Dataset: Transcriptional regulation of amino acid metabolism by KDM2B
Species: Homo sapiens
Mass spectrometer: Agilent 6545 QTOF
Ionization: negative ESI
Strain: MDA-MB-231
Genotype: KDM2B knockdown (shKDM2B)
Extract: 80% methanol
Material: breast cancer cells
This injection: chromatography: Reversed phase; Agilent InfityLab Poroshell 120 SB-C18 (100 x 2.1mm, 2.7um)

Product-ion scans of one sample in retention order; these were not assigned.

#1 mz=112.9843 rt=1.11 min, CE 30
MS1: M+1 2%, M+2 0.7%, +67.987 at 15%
51.574 22
68.994 66
69.861 100

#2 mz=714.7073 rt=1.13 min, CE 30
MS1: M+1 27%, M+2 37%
78.957 8
92.927 100
94.924 78
96.920 13
154.927 8
526.770 10
540.733 7
544.781 23
566.715 5
588.719 46

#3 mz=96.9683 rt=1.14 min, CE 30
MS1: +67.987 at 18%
69.747 4
78.957 100
96.968 19

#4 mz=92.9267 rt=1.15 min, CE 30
51.590 1
68.730 1
92.927 100

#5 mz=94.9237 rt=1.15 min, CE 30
64.220 1
71.065 2
72.946 1
94.924 100

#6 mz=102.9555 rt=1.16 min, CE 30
54.593 20
70.138 100
71.682 18
74.961 52
82.812 22
89.559 20

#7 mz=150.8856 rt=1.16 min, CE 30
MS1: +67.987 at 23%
92.927 100

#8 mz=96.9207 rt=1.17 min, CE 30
69.579 4
78.957 100
96.920 28

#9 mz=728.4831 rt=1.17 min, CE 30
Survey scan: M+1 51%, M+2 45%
92.927 100
94.924 61
96.921 9
150.886 9
152.883 11
268.801 19
270.799 11
432.724 10
434.719 12
492.683 10

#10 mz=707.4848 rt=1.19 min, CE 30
92.927 100
94.924 68
150.886 14
152.883 12
208.844 10
210.843 12
266.807 15
268.801 28
270.798 17
434.720 15

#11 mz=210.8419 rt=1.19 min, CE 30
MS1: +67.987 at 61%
92.927 97
94.924 100
152.883 3

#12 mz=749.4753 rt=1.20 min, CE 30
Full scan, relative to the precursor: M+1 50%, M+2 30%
92.927 100
94.924 69
96.920 11
150.885 12
152.883 11
208.844 6
210.842 7
266.806 12
268.801 16
270.798 10

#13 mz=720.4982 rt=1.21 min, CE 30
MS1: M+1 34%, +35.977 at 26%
92.927 100
94.924 68
96.921 10
150.886 8
152.883 8
430.733 6
432.724 8
434.720 8
507.823 10
565.782 6

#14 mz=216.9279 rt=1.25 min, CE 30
78.957 30
89.023 2
96.968 100
168.042 3
198.918 10

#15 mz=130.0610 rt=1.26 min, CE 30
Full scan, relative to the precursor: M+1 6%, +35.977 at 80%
70.015 35
88.039 100
91.872 5
127.074 6

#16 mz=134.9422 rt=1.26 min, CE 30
59.012 5
72.992 9
75.007 100
87.007 4
89.022 5
96.968 30
117.019 9

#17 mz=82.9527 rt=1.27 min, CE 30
66.958 5
82.953 100

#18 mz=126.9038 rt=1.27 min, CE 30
126.904 100

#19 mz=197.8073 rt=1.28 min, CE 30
78.957 8
160.840 25
162.838 72
197.808 100

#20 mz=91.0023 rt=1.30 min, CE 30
58.173 25
72.074 35
72.992 100

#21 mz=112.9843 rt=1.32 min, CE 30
68.994 100
112.985 4

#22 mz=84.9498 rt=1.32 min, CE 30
68.955 4
84.950 100

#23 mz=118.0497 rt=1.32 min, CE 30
72.008 91
74.023 100
104.101 39
118.049 48

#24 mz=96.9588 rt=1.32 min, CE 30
78.957 100

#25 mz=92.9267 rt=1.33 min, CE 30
52.946 1
92.927 100

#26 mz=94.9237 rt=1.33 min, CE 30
50.301 1
56.318 1
72.045 3
94.924 100

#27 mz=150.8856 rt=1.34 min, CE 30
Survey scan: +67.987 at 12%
92.927 100

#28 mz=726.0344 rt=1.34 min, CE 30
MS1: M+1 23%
92.927 40
94.923 35
282.041 22
402.001 89
424.974 56
444.013 40
495.026 32
585.048 50
606.082 26
628.062 100

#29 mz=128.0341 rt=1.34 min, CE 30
72.088 34
94.084 32
128.034 100

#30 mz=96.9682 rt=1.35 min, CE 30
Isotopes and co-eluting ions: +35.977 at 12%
78.957 100
